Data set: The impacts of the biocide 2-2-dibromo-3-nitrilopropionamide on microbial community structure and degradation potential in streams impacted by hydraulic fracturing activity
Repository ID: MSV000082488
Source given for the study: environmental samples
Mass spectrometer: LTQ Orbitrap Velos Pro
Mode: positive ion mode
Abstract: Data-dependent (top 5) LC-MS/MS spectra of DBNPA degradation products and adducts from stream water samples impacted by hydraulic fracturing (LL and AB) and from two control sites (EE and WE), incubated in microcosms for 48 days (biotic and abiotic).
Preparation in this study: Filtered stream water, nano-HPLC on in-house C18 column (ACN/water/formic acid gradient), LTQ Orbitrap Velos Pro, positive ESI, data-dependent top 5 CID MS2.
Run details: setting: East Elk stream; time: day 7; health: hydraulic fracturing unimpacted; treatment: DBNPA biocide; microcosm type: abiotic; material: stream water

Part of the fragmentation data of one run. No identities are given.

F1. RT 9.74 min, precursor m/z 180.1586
{"peak_list": {"163.934": 1.00, "138.964": 0.26, "120.024": 0.23, "156.974": 0.23, "139.943": 0.12, "112.980": 0.05, "174.985": 0.04, "162.926": 0.04}}

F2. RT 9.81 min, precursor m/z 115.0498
{"peak_list": {"97.065": 1.00, "97.102": 0.62, "50.948": 0.58, "50.981": 0.56, "67.087": 0.48, "54.952": 0.43}}

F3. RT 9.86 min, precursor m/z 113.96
{"peak_list": {"72.937": 1.00, "79.054": 0.82, "75.963": 0.79, "66.933": 0.78, "65.979": 0.67, "72.054": 0.65}}

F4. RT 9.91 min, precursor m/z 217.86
{"peak_list": {"155.070": 1.00, "136.947": 0.70, "138.945": 0.68, "199.096": 0.37, "155.987": 0.32, "199.977": 0.25, "173.081": 0.22, "107.944": 0.21, "137.937": 0.20, "109.942": 0.18}}

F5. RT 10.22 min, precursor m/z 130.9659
{"peak_list": {"112.956": 1.00, "130.966": 0.64, "120.024": 0.21}}

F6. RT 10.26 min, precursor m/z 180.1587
{"peak_list": {"163.934": 1.00, "120.024": 0.34, "138.964": 0.28, "156.974": 0.27, "139.943": 0.06, "170.913": 0.04}}

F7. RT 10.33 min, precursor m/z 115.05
{"peak_list": {"97.040": 1.00, "94.091": 0.96, "50.984": 0.91, "111.131": 0.91, "62.094": 0.89, "77.915": 0.83, "87.925": 0.80, "106.062": 0.80, "111.908": 0.80}}

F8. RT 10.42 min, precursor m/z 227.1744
{"peak_list": {"210.168": 1.00, "120.024": 0.17}}

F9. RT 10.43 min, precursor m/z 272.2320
{"peak_list": {"197.972": 1.00, "120.024": 0.37, "253.897": 0.28, "225.967": 0.24, "255.170": 0.18, "215.983": 0.13, "248.892": 0.12, "199.952": 0.10, "193.930": 0.10, "230.881": 0.08}}

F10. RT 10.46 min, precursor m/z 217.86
{"peak_list": {"155.070": 1.00, "138.945": 0.74, "136.947": 0.66, "199.097": 0.40, "173.081": 0.24, "109.942": 0.21, "137.937": 0.19, "135.939": 0.18, "107.944": 0.18, "120.024": 0.14}}

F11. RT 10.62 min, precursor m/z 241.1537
{"peak_list": {"223.144": 1.00, "224.128": 0.28, "114.091": 0.14, "143.118": 0.09, "205.134": 0.08, "197.165": 0.04}}

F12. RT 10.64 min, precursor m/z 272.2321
{"peak_list": {"120.024": 1.00, "255.134": 0.79, "229.981": 0.51, "228.123": 0.41, "193.930": 0.37, "231.831": 0.24, "191.941": 0.21, "230.990": 0.21, "229.956": 0.20, "194.043": 0.19}}

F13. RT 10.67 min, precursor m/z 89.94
{"peak_list": {"77.999": 1.00, "87.004": 0.65, "82.996": 0.36, "88.004": 0.22, "78.999": 0.08, "73.940": 0.07, "80.072": 0.07, "79.106": 0.06, "51.004": 0.06, "58.062": 0.05}}

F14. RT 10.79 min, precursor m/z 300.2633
{"peak_list": {"227.175": 1.00, "225.160": 0.30, "120.024": 0.24, "255.134": 0.13, "282.181": 0.07, "258.182": 0.07, "282.884": 0.04}}

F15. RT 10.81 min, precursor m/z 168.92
{"peak_list": {"120.024": 1.00, "136.063": 0.44, "157.046": 0.40, "125.974": 0.38, "150.914": 0.37, "151.075": 0.36, "127.039": 0.22, "140.953": 0.19, "157.928": 0.16, "148.041": 0.16}}

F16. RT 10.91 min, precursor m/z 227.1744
{"peak_list": {"209.165": 1.00, "100.112": 0.11, "227.176": 0.11}}

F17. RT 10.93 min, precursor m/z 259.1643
{"peak_list": {"241.155": 1.00, "242.139": 0.32, "214.144": 0.30, "223.144": 0.20, "114.091": 0.16, "100.112": 0.11, "225.160": 0.10, "120.024": 0.09, "156.138": 0.08, "98.096": 0.07}}

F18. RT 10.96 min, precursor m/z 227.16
{"peak_list": {"209.165": 1.00, "100.112": 0.12}}

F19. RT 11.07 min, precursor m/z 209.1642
{"peak_list": {"209.165": 1.00, "139.087": 0.41, "100.112": 0.40, "127.087": 0.27, "110.060": 0.05, "192.139": 0.03, "83.086": 0.03, "96.081": 0.02}}

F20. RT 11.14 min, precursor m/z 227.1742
{"peak_list": {"209.165": 1.00, "227.175": 0.13, "100.112": 0.12}}

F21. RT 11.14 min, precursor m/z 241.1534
{"peak_list": {"223.144": 1.00, "224.128": 0.24, "241.155": 0.14, "114.091": 0.13, "143.118": 0.10, "205.134": 0.09, "100.112": 0.05}}

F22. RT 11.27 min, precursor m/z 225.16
{"peak_list": {"207.149": 1.00, "98.096": 0.60, "208.133": 0.34, "196.133": 0.21, "225.160": 0.13, "143.118": 0.12, "105.034": 0.08, "194.938": 0.08, "147.044": 0.08, "198.149": 0.05}}

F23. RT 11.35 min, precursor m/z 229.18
{"peak_list": {"211.172": 1.00, "120.024": 0.42, "209.165": 0.28, "100.112": 0.04, "101.116": 0.04}}

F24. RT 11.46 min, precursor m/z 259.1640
{"peak_list": {"242.139": 1.00, "114.091": 0.22, "241.155": 0.12, "128.071": 0.08, "224.128": 0.06}}

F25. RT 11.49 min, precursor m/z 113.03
{"peak_list": {"95.049": 1.00, "95.085": 0.70, "72.937": 0.60, "74.928": 0.44, "63.061": 0.44, "70.078": 0.37}}

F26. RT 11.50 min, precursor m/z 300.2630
{"peak_list": {"227.176": 1.00, "225.160": 0.34, "120.024": 0.32, "255.134": 0.10, "282.099": 0.07, "282.182": 0.06, "258.182": 0.05, "280.087": 0.05, "240.172": 0.05, "105.935": 0.04}}

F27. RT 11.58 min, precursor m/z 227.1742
{"peak_list": {"209.165": 1.00, "100.112": 0.11, "227.176": 0.10}}

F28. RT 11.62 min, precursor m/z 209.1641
{"peak_list": {"209.165": 1.00, "139.087": 0.40, "100.112": 0.40, "127.087": 0.27, "110.060": 0.05, "192.139": 0.03, "96.081": 0.02, "83.086": 0.02}}

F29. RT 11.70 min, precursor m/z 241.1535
{"peak_list": {"223.144": 1.00, "224.128": 0.28, "114.091": 0.12, "143.118": 0.10, "205.134": 0.08, "100.112": 0.05, "171.149": 0.05, "241.155": 0.04, "197.165": 0.04}}

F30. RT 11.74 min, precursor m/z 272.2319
{"peak_list": {"256.174": 1.00, "255.134": 0.32, "256.118": 0.18, "120.024": 0.12, "228.123": 0.11, "193.930": 0.05, "100.076": 0.05, "200.092": 0.04}}

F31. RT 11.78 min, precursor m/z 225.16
{"peak_list": {"207.149": 1.00, "98.096": 0.64, "208.133": 0.35, "196.133": 0.20, "225.160": 0.13, "143.118": 0.12, "147.044": 0.08, "105.034": 0.06, "198.149": 0.05, "194.938": 0.04}}

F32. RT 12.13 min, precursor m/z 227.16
{"peak_list": {"209.165": 1.00, "100.112": 0.12}}

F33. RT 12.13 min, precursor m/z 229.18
{"peak_list": {"211.172": 1.00, "120.024": 0.31, "209.165": 0.28, "101.115": 0.04, "123.069": 0.04}}

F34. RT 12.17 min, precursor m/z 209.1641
{"peak_list": {"209.165": 1.00, "100.112": 0.45, "139.087": 0.43, "127.087": 0.29, "110.060": 0.05, "192.139": 0.04, "96.081": 0.03, "83.086": 0.03, "190.933": 0.02, "82.065": 0.02}}

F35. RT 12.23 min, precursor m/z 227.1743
{"peak_list": {"209.165": 1.00, "100.112": 0.11, "227.176": 0.11}}

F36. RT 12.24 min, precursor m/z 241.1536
{"peak_list": {"223.144": 1.00, "224.128": 0.26, "143.118": 0.10, "114.091": 0.10, "205.134": 0.08, "100.112": 0.04, "197.165": 0.04, "171.149": 0.04}}

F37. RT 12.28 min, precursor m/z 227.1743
{"peak_list": {"209.165": 1.00, "227.176": 0.15, "100.112": 0.12}}

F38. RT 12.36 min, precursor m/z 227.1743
{"peak_list": {"209.165": 1.00, "227.176": 0.14, "100.112": 0.11}}

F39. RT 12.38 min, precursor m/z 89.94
{"peak_list": {"77.999": 1.00, "87.004": 0.66, "82.996": 0.42, "68.993": 0.15, "78.999": 0.12, "88.004": 0.09, "71.958": 0.06, "55.932": 0.05, "67.938": 0.04, "70.886": 0.04}}

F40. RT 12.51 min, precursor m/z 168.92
{"peak_list": {"120.024": 1.00, "125.974": 0.81, "157.046": 0.39, "136.063": 0.38, "150.915": 0.32, "151.075": 0.30, "123.080": 0.23, "127.039": 0.22, "158.054": 0.16, "148.041": 0.15}}

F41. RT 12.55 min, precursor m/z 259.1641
{"peak_list": {"242.139": 1.00, "114.091": 0.19, "241.155": 0.17, "214.144": 0.10, "128.071": 0.07, "223.144": 0.07, "224.128": 0.05, "225.160": 0.04}}

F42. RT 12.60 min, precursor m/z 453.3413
{"peak_list": {"436.337": 1.00, "435.334": 0.31, "209.165": 0.14, "336.228": 0.08, "337.232": 0.05, "226.192": 0.05, "210.168": 0.05}}

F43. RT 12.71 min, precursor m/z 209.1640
{"peak_list": {"209.165": 1.00, "100.112": 0.47, "139.087": 0.44, "127.087": 0.29, "110.060": 0.05, "192.139": 0.04, "190.933": 0.03, "83.086": 0.03, "96.081": 0.03, "82.065": 0.02}}

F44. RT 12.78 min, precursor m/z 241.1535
{"peak_list": {"223.144": 1.00, "224.128": 0.25, "114.091": 0.11, "143.118": 0.10, "205.133": 0.08, "241.154": 0.06, "100.112": 0.05, "171.149": 0.04}}

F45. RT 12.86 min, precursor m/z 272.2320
{"peak_list": {"256.174": 1.00, "255.134": 0.15, "120.024": 0.11, "228.123": 0.10}}

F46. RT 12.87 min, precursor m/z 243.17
{"peak_list": {"226.144": 1.00, "225.160": 0.50, "207.149": 0.12, "100.112": 0.06, "120.024": 0.04, "98.096": 0.04, "208.133": 0.04}}

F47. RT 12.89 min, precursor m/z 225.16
{"peak_list": {"207.149": 1.00, "98.097": 0.61, "208.133": 0.33, "196.133": 0.20, "225.160": 0.13, "143.118": 0.12, "147.044": 0.09, "105.034": 0.07, "198.149": 0.06, "194.938": 0.05}}

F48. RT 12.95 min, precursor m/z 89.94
{"peak_list": {"77.999": 1.00, "87.004": 0.66, "82.996": 0.40, "88.004": 0.13, "78.999": 0.10, "79.985": 0.07, "64.016": 0.06, "55.999": 0.06}}

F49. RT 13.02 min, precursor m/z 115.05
{"peak_list": {"97.040": 1.00, "105.935": 0.92, "88.039": 0.58, "72.934": 0.54, "51.054": 0.46, "90.979": 0.44, "65.009": 0.39}}

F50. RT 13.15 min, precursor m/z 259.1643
{"peak_list": {"242.139": 1.00, "241.155": 0.36, "214.144": 0.27, "114.091": 0.22, "223.144": 0.13, "128.071": 0.08, "120.024": 0.07, "224.128": 0.07, "225.160": 0.06, "100.112": 0.05}}

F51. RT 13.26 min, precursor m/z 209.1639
{"peak_list": {"209.165": 1.00, "100.112": 0.47, "139.087": 0.45, "127.087": 0.30, "110.060": 0.06, "190.933": 0.05, "192.138": 0.04, "83.085": 0.03, "96.081": 0.02, "82.065": 0.02}}

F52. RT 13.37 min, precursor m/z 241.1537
{"peak_list": {"223.144": 1.00, "224.128": 0.27, "114.091": 0.10, "205.134": 0.09, "143.118": 0.09, "100.112": 0.04}}

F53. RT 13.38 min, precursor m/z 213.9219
{"peak_list": {"195.912": 1.00, "196.133": 0.60, "213.923": 0.59, "158.027": 0.41, "120.024": 0.26, "169.930": 0.07, "86.096": 0.04}}

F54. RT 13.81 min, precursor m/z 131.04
{"peak_list": {"112.956": 1.00, "120.024": 0.15}}

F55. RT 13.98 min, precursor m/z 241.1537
{"peak_list": {"223.144": 1.00, "224.128": 0.30, "114.091": 0.11, "143.118": 0.09, "205.134": 0.09, "120.024": 0.05}}

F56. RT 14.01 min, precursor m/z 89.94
{"peak_list": {"77.999": 1.00, "87.004": 0.73, "82.996": 0.60, "78.999": 0.11, "88.004": 0.10, "68.993": 0.09, "53.969": 0.08, "67.948": 0.06, "56.893": 0.06}}

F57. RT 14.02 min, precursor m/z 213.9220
{"peak_list": {"195.912": 1.00, "213.923": 0.58, "196.133": 0.45, "158.027": 0.33, "120.024": 0.18, "141.000": 0.06, "169.930": 0.05}}

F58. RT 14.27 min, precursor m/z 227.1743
{"peak_list": {"210.168": 1.00, "120.024": 0.11}}

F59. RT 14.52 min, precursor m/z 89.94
{"peak_list": {"77.999": 1.00, "87.004": 0.90, "82.996": 0.44, "68.993": 0.10, "78.999": 0.10, "83.997": 0.09, "77.085": 0.08, "63.891": 0.07, "78.067": 0.07, "68.056": 0.06}}

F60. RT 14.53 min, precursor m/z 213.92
{"peak_list": {"195.912": 1.00, "196.133": 0.65, "213.923": 0.58, "158.027": 0.36, "120.024": 0.24, "169.930": 0.09, "141.000": 0.08, "116.107": 0.06}}

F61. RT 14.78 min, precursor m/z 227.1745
{"peak_list": {"210.168": 1.00, "120.024": 0.14}}

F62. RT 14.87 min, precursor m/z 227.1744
{"peak_list": {"209.165": 1.00, "227.176": 0.21, "100.112": 0.11}}

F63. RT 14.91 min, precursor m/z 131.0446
{"peak_list": {"112.956": 1.00, "120.024": 0.12}}

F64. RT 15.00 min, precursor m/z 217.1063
{"peak_list": {"155.070": 1.00, "173.081": 0.43, "199.097": 0.43, "111.044": 0.06}}

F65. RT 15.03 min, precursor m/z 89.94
{"peak_list": {"77.999": 1.00, "87.004": 0.52, "82.997": 0.41, "88.004": 0.07, "62.928": 0.05}}

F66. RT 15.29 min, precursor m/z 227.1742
{"peak_list": {"210.168": 1.00, "120.024": 0.18}}

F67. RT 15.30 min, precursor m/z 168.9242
{"peak_list": {"168.925": 1.00, "125.974": 0.34, "120.024": 0.18, "150.914": 0.12, "127.039": 0.07, "151.075": 0.07, "136.063": 0.04, "123.080": 0.03, "151.896": 0.03, "140.070": 0.03}}

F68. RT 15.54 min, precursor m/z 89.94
{"peak_list": {"77.999": 1.00, "87.004": 0.63, "82.997": 0.41, "78.999": 0.15, "68.993": 0.08, "84.929": 0.07, "59.008": 0.06, "56.012": 0.05}}

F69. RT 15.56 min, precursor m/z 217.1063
{"peak_list": {"155.070": 1.00, "199.096": 0.45, "173.081": 0.44, "111.044": 0.06}}

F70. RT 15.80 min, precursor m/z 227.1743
{"peak_list": {"210.168": 1.00, "120.024": 0.26}}

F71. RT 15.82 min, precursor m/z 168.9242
{"peak_list": {"168.925": 1.00, "125.974": 0.36, "120.024": 0.21, "150.915": 0.10, "127.039": 0.08, "151.075": 0.04, "141.055": 0.04, "123.081": 0.04, "126.977": 0.03, "139.954": 0.03}}

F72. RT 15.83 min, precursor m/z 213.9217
{"peak_list": {"195.912": 1.00, "196.133": 0.73, "213.923": 0.63, "158.027": 0.32, "120.024": 0.19, "169.930": 0.08, "141.001": 0.07}}

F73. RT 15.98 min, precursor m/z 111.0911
{"peak_list": {"105.934": 1.00, "67.944": 0.73, "69.977": 0.65, "69.057": 0.63, "85.890": 0.61}}

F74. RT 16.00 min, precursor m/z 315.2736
{"peak_list": {"241.004": 1.00, "298.176": 0.41, "120.024": 0.17, "227.175": 0.17, "270.839": 0.14, "252.828": 0.14, "217.051": 0.13}}

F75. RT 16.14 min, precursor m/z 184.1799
{"peak_list": {"139.123": 1.00, "167.154": 0.34, "98.096": 0.28, "96.081": 0.25, "126.128": 0.18, "184.181": 0.10}}

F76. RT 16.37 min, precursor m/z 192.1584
{"peak_list": {"174.149": 1.00, "192.159": 0.40, "156.138": 0.17}}

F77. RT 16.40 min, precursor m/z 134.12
{"peak_list": {"116.107": 1.00, "98.096": 0.26, "72.081": 0.16, "86.096": 0.06}}

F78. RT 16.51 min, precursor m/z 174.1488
{"peak_list": {"156.138": 1.00, "174.149": 0.42, "98.096": 0.29, "116.107": 0.28, "138.128": 0.09, "114.091": 0.05}}

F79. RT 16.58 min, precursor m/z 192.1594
{"peak_list": {"174.149": 1.00, "156.138": 0.15, "192.159": 0.13}}

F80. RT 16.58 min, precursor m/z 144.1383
{"peak_list": {"98.096": 1.00, "100.112": 0.96, "72.081": 0.75, "126.128": 0.58, "116.107": 0.41, "74.096": 0.31, "144.138": 0.22, "84.081": 0.06, "86.096": 0.05, "81.070": 0.04}}

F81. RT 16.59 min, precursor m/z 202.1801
{"peak_list": {"146.118": 1.00, "202.180": 0.26, "123.117": 0.18, "62.060": 0.14, "84.081": 0.07, "184.170": 0.07, "184.133": 0.05, "128.107": 0.04}}

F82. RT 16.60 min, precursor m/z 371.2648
{"peak_list": {"354.239": 1.00, "337.212": 0.50, "371.265": 0.23, "244.202": 0.18, "336.228": 0.13, "353.255": 0.07, "227.175": 0.06}}

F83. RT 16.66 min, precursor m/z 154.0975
{"peak_list": {"137.071": 1.00, "126.103": 0.13, "111.092": 0.10, "84.081": 0.06}}

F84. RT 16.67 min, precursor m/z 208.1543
{"peak_list": {"146.118": 1.00, "150.112": 0.47, "208.154": 0.38, "132.102": 0.17, "88.076": 0.09, "96.081": 0.09, "70.065": 0.05, "114.091": 0.04}}

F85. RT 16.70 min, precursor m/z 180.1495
{"peak_list": {"137.107": 1.00, "163.123": 0.82, "180.150": 0.47, "139.123": 0.17, "122.096": 0.08, "109.076": 0.05}}

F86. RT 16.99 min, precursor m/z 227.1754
{"peak_list": {"209.165": 1.00, "227.175": 0.21, "100.112": 0.11}}

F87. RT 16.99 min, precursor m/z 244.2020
{"peak_list": {"209.165": 1.00, "227.175": 0.84, "244.202": 0.78, "100.112": 0.15, "117.139": 0.05}}

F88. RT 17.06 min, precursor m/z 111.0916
{"peak_list": {"50.973": 1.00, "50.992": 0.98, "70.979": 0.95, "88.910": 0.94, "77.935": 0.92, "80.936": 0.92, "105.862": 0.89, "95.052": 0.85, "51.048": 0.83}}

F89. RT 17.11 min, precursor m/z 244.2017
{"peak_list": {"227.176": 1.00, "209.165": 0.97, "228.179": 0.24, "210.168": 0.22, "100.112": 0.10, "165.992": 0.06, "163.994": 0.05}}

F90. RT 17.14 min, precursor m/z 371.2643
{"peak_list": {"354.239": 1.00, "337.212": 0.49, "371.265": 0.21, "244.202": 0.17, "336.228": 0.13, "353.255": 0.07, "227.175": 0.06}}

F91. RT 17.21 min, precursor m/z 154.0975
{"peak_list": {"137.071": 1.00, "111.092": 0.13, "126.103": 0.13, "84.081": 0.09}}

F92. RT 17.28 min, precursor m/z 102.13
{"peak_list": {"93.057": 1.00, "82.033": 0.11, "89.984": 0.09, "78.060": 0.09, "64.945": 0.08}}

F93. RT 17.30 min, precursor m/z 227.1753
{"peak_list": {"210.168": 1.00, "120.024": 0.08, "58.065": 0.04}}

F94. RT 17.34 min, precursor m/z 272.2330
{"peak_list": {"255.170": 1.00, "128.144": 0.16, "228.979": 0.09, "255.207": 0.08, "253.897": 0.07, "248.891": 0.07, "254.995": 0.06, "120.024": 0.05, "272.234": 0.05}}

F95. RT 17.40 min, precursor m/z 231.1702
{"peak_list": {"195.149": 1.00, "117.139": 0.55, "213.160": 0.43, "100.112": 0.30, "214.144": 0.16, "196.133": 0.05, "204.045": 0.04}}

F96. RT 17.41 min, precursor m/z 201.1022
{"peak_list": {"201.102": 1.00, "108.044": 0.62, "184.076": 0.06}}

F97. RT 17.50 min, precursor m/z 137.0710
{"peak_list": {"110.060": 1.00, "109.076": 0.46, "109.040": 0.22, "82.065": 0.10, "92.050": 0.07}}

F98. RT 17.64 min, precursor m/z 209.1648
{"peak_list": {"139.087": 1.00, "100.112": 0.76, "127.087": 0.59, "209.165": 0.51, "110.060": 0.09, "192.139": 0.08, "96.081": 0.06}}

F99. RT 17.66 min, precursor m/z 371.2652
{"peak_list": {"355.242": 1.00, "338.216": 0.24, "354.240": 0.11, "245.206": 0.06, "337.232": 0.06}}

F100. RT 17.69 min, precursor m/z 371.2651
{"peak_list": {"354.239": 1.00, "337.212": 0.39, "244.202": 0.14, "336.228": 0.10, "353.255": 0.07, "227.176": 0.05}}

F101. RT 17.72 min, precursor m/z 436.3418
{"peak_list": {"337.232": 1.00, "391.284": 0.83, "336.228": 0.62, "418.326": 0.43, "226.191": 0.38, "227.195": 0.23, "324.913": 0.15, "209.165": 0.15, "417.322": 0.11, "322.915": 0.11}}

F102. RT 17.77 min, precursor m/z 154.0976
{"peak_list": {"137.071": 1.00, "111.092": 0.27, "84.081": 0.20, "126.103": 0.11, "127.087": 0.10}}

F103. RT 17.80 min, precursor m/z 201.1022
{"peak_list": {"201.102": 1.00, "108.044": 0.53, "184.076": 0.04, "172.100": 0.04, "171.092": 0.04}}

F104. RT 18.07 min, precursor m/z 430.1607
{"peak_list": {"385.103": 1.00, "320.919": 0.49, "318.922": 0.27, "368.077": 0.13, "208.953": 0.13, "210.950": 0.09, "319.926": 0.08, "116.897": 0.04, "234.140": 0.04}}

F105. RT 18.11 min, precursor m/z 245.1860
{"peak_list": {"209.165": 1.00, "227.175": 0.49, "245.186": 0.39, "100.112": 0.18, "210.149": 0.08, "117.139": 0.07}}

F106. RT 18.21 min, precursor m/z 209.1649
{"peak_list": {"139.087": 1.00, "100.112": 0.83, "209.165": 0.73, "127.087": 0.62, "110.060": 0.11, "192.138": 0.08, "96.081": 0.05}}

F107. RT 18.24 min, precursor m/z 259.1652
{"peak_list": {"242.139": 1.00, "241.155": 0.79, "117.139": 0.18, "197.165": 0.11, "223.144": 0.09, "114.091": 0.09, "100.112": 0.08, "215.176": 0.06, "214.144": 0.05}}

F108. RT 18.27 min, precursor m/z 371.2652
{"peak_list": {"354.239": 1.00, "337.212": 0.33, "244.202": 0.12, "336.228": 0.09, "353.255": 0.06}}

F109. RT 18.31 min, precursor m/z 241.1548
{"peak_list": {"223.144": 1.00, "224.128": 0.31, "222.959": 0.26, "96.081": 0.23, "222.993": 0.23, "205.134": 0.14, "223.977": 0.11, "194.964": 0.08, "114.091": 0.08, "113.107": 0.07}}

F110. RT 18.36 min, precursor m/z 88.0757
{"peak_list": {"70.065": 1.00, "71.049": 0.19, "58.065": 0.12, "62.032": 0.04, "56.979": 0.04, "75.900": 0.04}}

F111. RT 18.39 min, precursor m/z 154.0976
{"peak_list": {"137.071": 1.00, "111.092": 0.30, "84.081": 0.22, "126.103": 0.11, "127.087": 0.09}}

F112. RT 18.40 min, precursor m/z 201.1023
{"peak_list": {"201.102": 1.00, "108.044": 0.74, "184.133": 0.36, "184.076": 0.06, "171.092": 0.04, "120.024": 0.04}}

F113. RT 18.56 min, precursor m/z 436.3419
{"peak_list": {"391.284": 1.00, "337.232": 0.68, "336.228": 0.40, "226.192": 0.28, "418.326": 0.26, "227.195": 0.25, "209.164": 0.11, "210.149": 0.11, "324.914": 0.11, "337.972": 0.08}}

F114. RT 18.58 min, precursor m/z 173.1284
{"peak_list": {"87.092": 1.00, "155.118": 0.43, "70.065": 0.19, "155.070": 0.16, "100.112": 0.12, "90.055": 0.09, "128.144": 0.06, "113.116": 0.05}}

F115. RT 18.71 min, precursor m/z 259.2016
{"peak_list": {"114.128": 1.00, "223.181": 0.71, "131.154": 0.53, "241.191": 0.46, "242.139": 0.32, "259.202": 0.26, "210.149": 0.19, "241.155": 0.10, "100.112": 0.09, "114.091": 0.05}}

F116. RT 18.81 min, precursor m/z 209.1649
{"peak_list": {"139.087": 1.00, "100.112": 0.91, "127.087": 0.66, "209.165": 0.58, "110.060": 0.10, "192.138": 0.08, "96.081": 0.05, "83.085": 0.05}}

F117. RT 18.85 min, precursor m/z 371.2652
{"peak_list": {"354.239": 1.00, "337.212": 0.30, "244.202": 0.12, "336.228": 0.08, "353.255": 0.06}}

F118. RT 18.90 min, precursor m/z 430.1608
{"peak_list": {"385.103": 1.00, "320.919": 0.60, "318.922": 0.31, "368.077": 0.14, "208.953": 0.10, "342.018": 0.08, "210.951": 0.06, "319.925": 0.05, "120.024": 0.04}}
